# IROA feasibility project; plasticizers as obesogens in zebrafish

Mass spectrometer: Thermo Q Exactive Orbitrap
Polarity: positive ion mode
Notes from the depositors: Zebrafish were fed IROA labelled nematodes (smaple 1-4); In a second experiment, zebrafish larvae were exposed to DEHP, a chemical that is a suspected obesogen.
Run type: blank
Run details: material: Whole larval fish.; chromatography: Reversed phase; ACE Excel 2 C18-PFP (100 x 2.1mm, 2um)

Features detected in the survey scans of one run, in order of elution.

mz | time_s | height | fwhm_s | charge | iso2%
265.116 | 488 | 5.8e4 | 1 | - | -
240.133 | 488 | 5.3e4 | 2 | - | -
195.084 | 488 | 5.2e4 | 2 | - | -
353.111 | 488 | 4.8e4 | 2 | - | -
175.117 | 488 | 4.8e4 | 1 | - | -
91.542 | 488 | 4.4e4 | 3 | - | -
173.104 | 488 | 4.3e4 | 1 | - | -
296.121 | 488 | 4.2e4 | 1 | - | -
217.097 | 488 | 3.9e4 | 2 | - | -
75.030 | 488 | 2.2e5 | 2 | - | -
89.507 | 488 | 1.9e5 | 1 | - | -
174.570 | 488 | 1.5e5 | 3 | - | -
242.098 | 488 | 1.5e5 | 1 | - | -
312.085 | 488 | 1.1e5 | 2 | - | -
226.118 | 488 | 9.0e4 | 1 | - | -
139.095 | 488 | 8.2e4 | 2 | - | -
170.561 | 488 | 7.8e4 | 2 | - | -
159.053 | 488 | 7.6e4 | 2 | - | -
127.112 | 488 | 7.1e4 | 7 | - | -
83.517 | 488 | 6.0e4 | 1 | - | -
154.057 | 488 | 5.4e4 | 2 | - | -
223.136 | 488 | 5.0e4 | 1 | - | -
199.106 | 488 | 4.9e4 | 1 | - | -
84.057 | 488 | 4.8e4 | 1 | - | -
81.014 | 488 | 4.8e4 | 1 | - | -
216.121 | 488 | 4.2e4 | 1 | - | -
132.078 | 488 | 4.2e4 | 2 | - | -
258.071 | 488 | 3.9e4 | 1 | - | -
171.089 | 488 | 3.2e5 | 2 | 1 | -
329.157 | 488 | 3.1e5 | 2 | - | -
250.116 | 488 | 2.8e5 | 1 | - | -
226.127 | 488 | 2.8e5 | 2 | - | -
183.575 | 488 | 1.9e5 | 2 | - | -
108.536 | 488 | 1.8e5 | 2 | - | -
229.129 | 488 | 1.7e5 | 2 | - | -
218.103 | 488 | 1.6e5 | 2 | - | -
163.063 | 488 | 1.4e5 | 2 | - | -
281.136 | 488 | 1.3e5 | 2 | - | -
395.410 | 488 | 9.2e4 | 50 | 1 | -
113.036 | 488 | 9.1e4 | 3 | - | -
180.121 | 488 | 9.0e4 | 2 | - | -
172.067 | 488 | 8.4e4 | 2 | - | -
192.120 | 488 | 7.4e4 | 2 | - | -
76.028 | 488 | 6.3e4 | 1 | - | -
304.068 | 488 | 5.1e4 | 2 | - | -
272.098 | 488 | 4.9e4 | 2 | - | -
215.127 | 488 | 4.0e4 | 3 | - | -
111.541 | 488 | 3.0e5 | 3 | - | -
182.108 | 488 | 1.6e5 | 2 | - | -
199.136 | 488 | 1.1e5 | 2 | - | -
297.129 | 488 | 1.1e5 | 3 | - | -
175.094 | 488 | 8.7e4 | 2 | - | -
178.105 | 488 | 8.7e4 | 2 | - | -
179.566 | 488 | 7.6e4 | 2 | - | -
182.132 | 488 | 5.9e4 | 2 | - | -
244.128 | 488 | 5.1e4 | 2 | - | -
125.096 | 488 | 4.1e4 | 4 | - | -
150.048 | 488 | 3.8e4 | 2 | - | -
112.037 | 488 | 3.7e4 | 2 | - | -
236.130 | 488 | 9.7e4 | 2 | - | -
103.050 | 488 | 6.6e4 | 140 | - | -
88.525 | 488 | 5.5e4 | 1 | - | -
106.539 | 488 | 4.1e4 | 3 | - | -
99.504 | 488 | 3.9e4 | 3 | - | -
214.089 | 488 | 3.7e4 | 5 | - | -
74.060 | 489 | 2.9e5 | 35 | - | -
108.518 | 489 | 5.4e4 | 4 | - | -
100.533 | 489 | 3.9e4 | 3 | - | -
269.171 | 489 | 6.5e4 | 2 | - | -
90.507 | 489 | 6.4e4 | 2 | - | -
100.529 | 489 | 6.3e4 | 4 | - | -
199.095 | 489 | 5.1e4 | 3 | - | -
316.211 | 489 | 4.3e4 | 2 | - | -
251.141 | 489 | 2.5e5 | 2 | - | -
243.120 | 489 | 9.2e4 | 2 | - | -
197.117 | 489 | 4.1e4 | 5 | - | -
330.204 | 490 | 8.3e4 | 2 | 1 | -
144.021 | 490 | 3.8e4 | 4 | - | -
191.068 | 490 | 1.3e5 | 2 | - | -
299.089 | 490 | 8.4e4 | 2 | - | -
283.115 | 491 | 1.8e5 | 5 | 1 | -
83.037 | 491 | 7.3e4 | 12 | - | -
309.130 | 491 | 7.4e4 | 3 | 1 | -
166.086 | 492 | 2.6e5 | 2 | 1 | -
73.532 | 492 | 6.3e4 | 8 | - | -
195.099 | 492 | 4.2e4 | 9 | - | -
262.165 | 492 | 6.2e4 | 2 | - | -
283.095 | 492 | 6.0e4 | 2 | - | -
245.137 | 492 | 5.8e4 | 2 | - | -
256.129 | 492 | 4.5e4 | 3 | - | -
267.120 | 493 | 2.9e5 | 2 | 1 | -
83.517 | 493 | 6.1e4 | 4 | - | -
102.009 | 493 | 4.5e4 | 2 | - | -
91.524 | 493 | 1.2e5 | 37 | - | -
90.548 | 493 | 9.3e4 | 9 | - | -
303.146 | 493 | 8.4e4 | 2 | - | -
251.088 | 493 | 3.7e4 | 2 | - | -
564.360 | 493 | 4.9e4 | 2 | 1 | -
299.089 | 493 | 7.3e4 | 2 | - | -
155.106 | 493 | 7.1e4 | 8 | - | -
152.947 | 493 | 5.9e4 | 22 | - | -
83.517 | 493 | 5.6e4 | 1 | - | -
70.514 | 493 | 4.5e4 | 1 | - | -
141.091 | 494 | 1.1e5 | 3 | - | -
223.093 | 494 | 5.8e4 | 2 | - | -
201.112 | 494 | 5.6e4 | 2 | - | -
278.159 | 494 | 4.3e4 | 3 | - | -
189.112 | 494 | 3.9e4 | 2 | - | -
89.507 | 494 | 1.9e5 | 13 | - | -
329.156 | 494 | 1.3e5 | 3 | 1 | -
341.157 | 494 | 4.7e4 | 2 | - | -
224.125 | 494 | 4.3e4 | 2 | - | -
269.135 | 495 | 2.5e5 | 2 | 1 | -
90.507 | 495 | 5.8e4 | 3 | - | -
170.118 | 495 | 1.5e5 | 2 | 1 | -
188.127 | 495 | 1.4e5 | 2 | 1 | -
83.517 | 495 | 5.4e4 | 1 | - | -
210.110 | 495 | 5.2e4 | 2 | - | -
129.091 | 495 | 6.0e4 | 6 | - | -
225.115 | 495 | 4.4e4 | 2 | - | -
77.999 | 496 | 5.6e4 | 22 | - | -
253.104 | 496 | 4.8e4 | 6 | - | -
234.132 | 496 | 5.6e4 | 2 | 1 | -
242.149 | 496 | 1.4e5 | 2 | - | -
88.076 | 496 | 1.3e5 | 29 | - | -
313.162 | 496 | 1.1e5 | 2 | 1 | -
83.037 | 497 | 7.3e4 | 3 | - | -
73.532 | 497 | 7.0e4 | 4 | - | -
311.088 | 497 | 3.6e4 | 2 | - | -
295.114 | 497 | 1.3e5 | 2 | 1 | -
168.065 | 497 | 1.2e5 | 3 | 1 | -
83.517 | 497 | 6.9e4 | 7 | - | -
91.024 | 497 | 2.0e5 | 141 | - | -
265.104 | 497 | 1.5e5 | 2 | 1 | -
227.128 | 497 | 4.1e4 | 2 | - | -
311.146 | 497 | 4.0e4 | 5 | - | -
90.521 | 498 | 9.9e4 | 6 | - | -
297.130 | 498 | 4.9e4 | 2 | 1 | -
202.144 | 499 | 1.2e5 | 2 | - | -
271.151 | 499 | 5.0e4 | 2 | - | -
99.014 | 499 | 1.0e5 | 23 | - | -
111.522 | 499 | 6.4e4 | 50 | - | -
281.099 | 499 | 6.2e4 | 2 | - | -
91.524 | 500 | 1.2e5 | 39 | - | -
255.943 | 500 | 4.5e4 | 21 | - | -
231.153 | 500 | 6.6e4 | 2 | - | -
230.150 | 500 | 4.0e4 | 2 | - | -
70.514 | 500 | 4.3e4 | 7 | - | -
287.089 | 501 | 1.1e5 | 2 | 1 | -
231.123 | 501 | 5.6e4 | 3 | - | -
199.130 | 501 | 3.9e4 | 2 | - | -
192.102 | 502 | 2.4e5 | 2 | 1 | -
313.162 | 502 | 1.2e5 | 2 | 1 | -
70.514 | 502 | 4.6e4 | 4 | - | -
285.130 | 502 | 3.9e4 | 2 | - | -
89.507 | 502 | 1.9e5 | 2 | - | -
137.132 | 502 | 1.6e5 | 4 | 1 | -
269.135 | 502 | 1.2e5 | 4 | 1 | -
283.151 | 502 | 8.7e4 | 2 | 1 | -
213.111 | 502 | 7.3e4 | 3 | - | -
309.130 | 503 | 8.4e4 | 2 | 1 | -
119.013 | 503 | 6.4e4 | 139 | - | -
90.549 | 503 | 9.6e4 | 6 | - | -
102.061 | 503 | 7.1e4 | 14 | - | -
127.075 | 503 | 6.3e4 | 16 | - | -
169.122 | 504 | 6.4e4 | 5 | - | -
209.115 | 504 | 1.6e5 | 4 | 1 | -
283.115 | 504 | 1.1e5 | 2 | 1 | -
265.104 | 504 | 1.1e5 | 5 | 1 | -
83.517 | 504 | 6.9e4 | 3 | - | -
151.112 | 504 | 5.9e4 | 4 | - | -
278.159 | 504 | 5.7e4 | 2 | - | -
299.089 | 504 | 5.4e4 | 2 | - | -
260.149 | 504 | 3.6e4 | 2 | - | -
115.075 | 504 | 1.1e5 | 4 | - | -
143.070 | 504 | 3.8e4 | 3 | - | -
290.159 | 504 | 1.5e5 | 3 | 1 | -
311.088 | 504 | 1.3e5 | 3 | 1 | 8
235.094 | 504 | 9.8e4 | 8 | 1 | -
335.222 | 504 | 4.8e4 | 2 | 2 | -
102.007 | 505 | 7.0e4 | 2 | - | -
73.532 | 505 | 6.8e4 | 8 | - | -
273.133 | 505 | 6.3e4 | 3 | 1 | -
172.133 | 505 | 4.5e4 | 13 | - | -
90.504 | 505 | 7.4e4 | 3 | - | -
197.070 | 505 | 5.2e4 | 2 | - | -
83.536 | 505 | 8.9e4 | 75 | - | -
283.151 | 505 | 6.3e4 | 2 | - | -
187.097 | 506 | 5.7e4 | 3 | - | -
273.167 | 506 | 1.8e5 | 5 | 1 | -
251.184 | 506 | 1.6e5 | 4 | 1 | -
180.080 | 506 | 9.0e4 | 3 | - | -
168.109 | 507 | 1.1e5 | 2 | 2 | -
181.122 | 507 | 4.5e4 | 2 | - | -
287.088 | 507 | 1.4e5 | 2 | 1 | -
82.019 | 507 | 4.5e4 | 8 | - | -
228.133 | 507 | 1.1e5 | 3 | - | -
216.133 | 507 | 8.6e4 | 2 | - | -
220.116 | 507 | 5.5e4 | 2 | - | -
297.130 | 507 | 5.0e4 | 3 | - | -
208.116 | 507 | 4.1e4 | 2 | - | -
353.155 | 507 | 5.5e4 | 3 | 1 | -
96.526 | 507 | 5.3e4 | 21 | - | -
70.514 | 508 | 4.3e4 | 3 | - | -
83.037 | 508 | 7.2e4 | 2 | - | -
133.567 | 508 | 3.7e4 | 2 | - | -
133.064 | 508 | 2.4e5 | 2 | - | -
145.122 | 508 | 2.0e5 | 2 | 1 | -
121.557 | 508 | 6.9e4 | 2 | - | -
153.578 | 508 | 6.4e4 | 2 | - | -
167.105 | 508 | 5.8e4 | 2 | - | -
341.157 | 508 | 4.4e4 | 3 | - | -
178.106 | 508 | 1.7e5 | 2 | - | -
170.082 | 508 | 1.2e5 | 2 | - | -
142.070 | 508 | 6.9e4 | 2 | - | -
229.141 | 509 | 7.9e4 | 9 | - | -
102.006 | 509 | 7.1e4 | 4 | - | -
357.235 | 509 | 3.8e4 | 2 | 2 | -
169.086 | 509 | 2.1e5 | 3 | 1 | -
89.507 | 509 | 1.9e5 | 3 | - | -
218.119 | 510 | 4.3e4 | 2 | - | -
210.099 | 510 | 3.7e4 | 2 | - | -
249.109 | 510 | 3.6e4 | 2 | - | -
128.107 | 510 | 5.3e4 | 11 | - | -
84.064 | 510 | 1.1e5 | 1 | - | -
459.255 | 511 | 1.3e5 | 2 | 1 | -
148.039 | 511 | 6.7e4 | 3 | - | -
70.028 | 511 | 5.5e4 | 1 | - | -
90.506 | 511 | 5.1e4 | 2 | - | -
276.951 | 511 | 4.8e4 | 2 | - | -
297.093 | 511 | 4.3e4 | 2 | - | -
104.523 | 511 | 4.0e4 | 3 | - | -
227.127 | 511 | 3.8e4 | 3 | - | -
354.096 | 511 | 3.6e4 | 3 | - | -
138.515 | 511 | 2.8e5 | 3 | - | -
305.030 | 511 | 2.1e5 | 2 | 1 | -
257.008 | 511 | 1.8e5 | 2 | - | -
190.002 | 511 | 1.6e5 | 2 | - | -
385.219 | 511 | 1.3e5 | 2 | 1 | -
170.034 | 511 | 1.1e5 | 3 | - | -
158.526 | 511 | 1.0e5 | 2 | - | -
141.532 | 511 | 1.0e5 | 3 | - | -
278.060 | 511 | 8.8e4 | 3 | - | -
207.158 | 511 | 8.7e4 | 7 | - | -
272.053 | 511 | 8.6e4 | 2 | - | -
129.509 | 511 | 8.4e4 | 3 | - | -
231.028 | 511 | 6.9e4 | 2 | - | -
113.528 | 511 | 5.6e4 | 1 | - | -
114.018 | 511 | 5.3e4 | 2 | - | -
331.080 | 511 | 5.0e4 | 3 | - | -
217.997 | 511 | 4.4e4 | 3 | - | -
329.043 | 511 | 3.8e4 | 2 | - | -
313.551 | 511 | 3.8e4 | 1 | - | -
147.018 | 511 | 3.1e5 | 2 | - | -
313.070 | 511 | 2.9e5 | 3 | 1 | -
505.132 | 511 | 2.0e5 | 2 | 1 | -
153.018 | 511 | 1.9e5 | 2 | - | -
130.024 | 511 | 1.8e5 | 2 | - | -
126.505 | 511 | 1.8e5 | 2 | - | -
405.081 | 511 | 1.5e5 | 2 | 1 | -
278.159 | 511 | 1.4e5 | 4 | - | -
489.170 | 511 | 1.4e5 | 1 | 1 | -
228.990 | 511 | 1.4e5 | 2 | - | -
285.521 | 511 | 1.3e5 | 1 | 2 | -
117.500 | 511 | 1.3e5 | 2 | - | -
140.010 | 511 | 1.2e5 | 2 | - | -
135.042 | 511 | 1.2e5 | 2 | - | -
254.044 | 511 | 9.8e4 | 2 | - | -
738.227 | 511 | 8.5e4 | 2 | 1 | -
108.494 | 511 | 7.8e4 | 2 | - | -
143.106 | 511 | 6.9e4 | 5 | - | -
121.019 | 511 | 6.1e4 | 3 | - | -
201.050 | 511 | 5.0e4 | 2 | - | -
511.151 | 511 | 4.9e4 | 2 | - | -
157.061 | 511 | 4.9e4 | 2 | - | -
527.112 | 511 | 4.7e4 | 2 | - | -
135.510 | 511 | 4.5e4 | 2 | - | -
125.024 | 511 | 1.4e5 | 2 | - | -
318.049 | 511 | 1.1e5 | 3 | 1 | -
107.013 | 511 | 7.5e4 | 2 | - | -
136.531 | 511 | 6.8e4 | 2 | - | -
108.536 | 511 | 6.2e4 | 3 | - | -
292.174 | 511 | 5.8e4 | 3 | - | -
260.149 | 511 | 5.5e4 | 2 | - | -
353.156 | 511 | 4.9e4 | 2 | - | -
340.031 | 511 | 4.5e4 | 4 | - | -
169.049 | 511 | 4.3e4 | 2 | - | -
306.190 | 512 | 1.6e5 | 3 | 1 | -
90.506 | 512 | 5.7e4 | 3 | - | -
329.157 | 512 | 9.4e4 | 2 | 1 | -
101.060 | 512 | 6.1e4 | 5 | - | -
181.083 | 512 | 4.1e4 | 4 | - | -
204.102 | 512 | 3.8e4 | 2 | - | -
243.122 | 512 | 3.7e4 | 4 | - | -
125.060 | 512 | 3.9e4 | 3 | - | -
115.075 | 512 | 1.4e5 | 4 | 1 | -
99.014 | 512 | 8.6e4 | 2 | - | -
97.065 | 512 | 3.8e4 | 5 | - | -
299.089 | 513 | 7.8e4 | 2 | 1 | -
345.152 | 513 | 3.6e4 | 2 | - | -
211.096 | 513 | 4.8e4 | 6 | - | -
285.130 | 513 | 1.5e5 | 2 | 1 | -
253.104 | 513 | 6.3e4 | 6 | - | -
363.237 | 513 | 4.7e4 | 4 | - | -
89.507 | 514 | 2.0e5 | 5 | - | -
90.521 | 514 | 1.0e5 | 6 | - | -
139.075 | 514 | 8.2e4 | 4 | - | -
73.532 | 514 | 6.6e4 | 16 | - | -
277.068 | 514 | 3.8e4 | 3 | - | -
148.052 | 515 | 3.4e5 | 3 | - | -
175.096 | 515 | 2.1e5 | 3 | 1 | -
136.544 | 515 | 1.6e5 | 3 | - | -
90.548 | 515 | 9.7e4 | 10 | - | -
129.091 | 515 | 6.3e4 | 6 | - | -
148.554 | 515 | 4.6e4 | 3 | - | -
254.069 | 515 | 4.1e4 | 2 | - | -
82.022 | 515 | 2.1e5 | 36 | - | -
228.133 | 515 | 1.0e5 | 2 | - | -
224.125 | 515 | 6.6e4 | 2 | 2 | -
220.116 | 515 | 3.7e4 | 2 | - | -
213.112 | 515 | 1.4e5 | 3 | 1 | -
235.094 | 515 | 1.3e5 | 2 | 1 | -
83.517 | 515 | 8.1e4 | 9 | - | -
269.135 | 515 | 6.8e4 | 6 | - | -
70.514 | 515 | 4.9e4 | 6 | - | -
156.042 | 516 | 1.8e5 | 88 | - | -
263.125 | 516 | 3.6e4 | 2 | - | -
295.114 | 517 | 1.3e5 | 2 | 1 | -
290.159 | 517 | 4.8e4 | 2 | - | -
89.507 | 517 | 2.1e5 | 8 | - | -
313.162 | 517 | 2.0e5 | 3 | 1 | -
142.123 | 517 | 7.4e4 | 3 | - | -
311.088 | 517 | 5.3e4 | 2 | - | -
225.111 | 517 | 3.6e4 | 4 | - | -
83.037 | 517 | 7.4e4 | 38 | - | -
130.509 | 517 | 5.1e4 | 74 | - | -
265.104 | 517 | 6.3e4 | 5 | 1 | -
90.550 | 518 | 9.3e4 | 7 | - | -
102.063 | 518 | 7.4e4 | 3 | - | -
99.014 | 518 | 8.6e4 | 11 | - | -
183.141 | 518 | 5.1e4 | 2 | - | -
222.134 | 519 | 3.5e5 | 2 | - | -
218.124 | 519 | 3.2e5 | 2 | 2 | -
90.521 | 519 | 8.8e4 | 5 | - | -
214.116 | 519 | 8.6e4 | 2 | 2 | -
228.133 | 519 | 7.0e4 | 2 | - | -
221.632 | 519 | 6.1e4 | 2 | - | -
213.621 | 519 | 5.1e4 | 2 | - | -
209.612 | 519 | 5.0e4 | 2 | 2 | -
220.116 | 519 | 3.7e4 | 2 | - | -
217.622 | 519 | 3.7e4 | 2 | - | -
90.507 | 519 | 6.7e4 | 5 | - | -
199.987 | 519 | 2.6e5 | 257 | - | -
168.109 | 519 | 5.3e4 | 2 | - | -
146.151 | 519 | 5.2e4 | 2 | - | -
218.984 | 519 | 5.1e4 | 88 | - | -
131.533 | 519 | 4.1e4 | 1 | - | -
363.237 | 520 | 7.0e4 | 2 | - | -
82.019 | 520 | 4.2e4 | 4 | - | -
355.172 | 520 | 5.2e4 | 7 | - | -
287.088 | 520 | 9.1e4 | 2 | 1 | -
181.122 | 520 | 6.6e4 | 3 | 1 | -
150.044 | 520 | 4.9e4 | 5 | - | -
266.160 | 520 | 4.1e4 | 2 | - | -
190.071 | 520 | 2.8e5 | 5 | - | -
341.157 | 520 | 9.9e4 | 3 | 1 | -
144.031 | 520 | 6.6e4 | 4 | - | -
177.040 | 520 | 6.3e4 | 4 | - | -
294.190 | 520 | 4.8e4 | 2 | - | -
102.007 | 521 | 8.1e4 | 4 | - | -
132.523 | 521 | 3.9e4 | 4 | - | -
192.122 | 522 | 3.7e4 | 2 | - | -
345.131 | 522 | 6.0e4 | 2 | - | -
146.096 | 522 | 4.2e4 | 3 | - | -
349.114 | 522 | 8.1e4 | 2 | 1 | -
324.200 | 522 | 4.5e4 | 2 | - | -
283.115 | 522 | 2.5e5 | 2 | 1 | -
90.549 | 522 | 9.7e4 | 4 | - | -
271.152 | 522 | 9.0e4 | 3 | 1 | -
102.060 | 522 | 7.9e4 | 15 | - | -
70.514 | 522 | 4.5e4 | 2 | - | -
88.076 | 523 | 1.3e5 | 15 | - | -
115.075 | 523 | 1.1e5 | 4 | - | -
278.159 | 523 | 1.0e5 | 2 | - | -
299.089 | 523 | 7.0e4 | 2 | - | -
297.130 | 523 | 5.7e4 | 6 | - | -
153.050 | 523 | 6.1e4 | 2 | - | -
199.612 | 523 | 2.2e5 | 2 | 2 | -
212.140 | 523 | 9.7e4 | 2 | - | -
195.602 | 523 | 5.4e4 | 2 | - | -
164.558 | 523 | 4.6e4 | 2 | - | -
199.109 | 523 | 4.2e4 | 2 | - | -
203.621 | 524 | 2.6e5 | 2 | - | -
363.237 | 524 | 1.8e5 | 3 | 1 | -
90.550 | 524 | 7.3e4 | 3 | - | -
203.120 | 524 | 6.3e4 | 2 | 1 | -
180.117 | 524 | 6.0e4 | 2 | - | -
221.609 | 524 | 4.5e4 | 3 | 2 | -
70.514 | 524 | 4.5e4 | 4 | - | -
361.190 | 524 | 4.1e4 | 2 | 1 | -
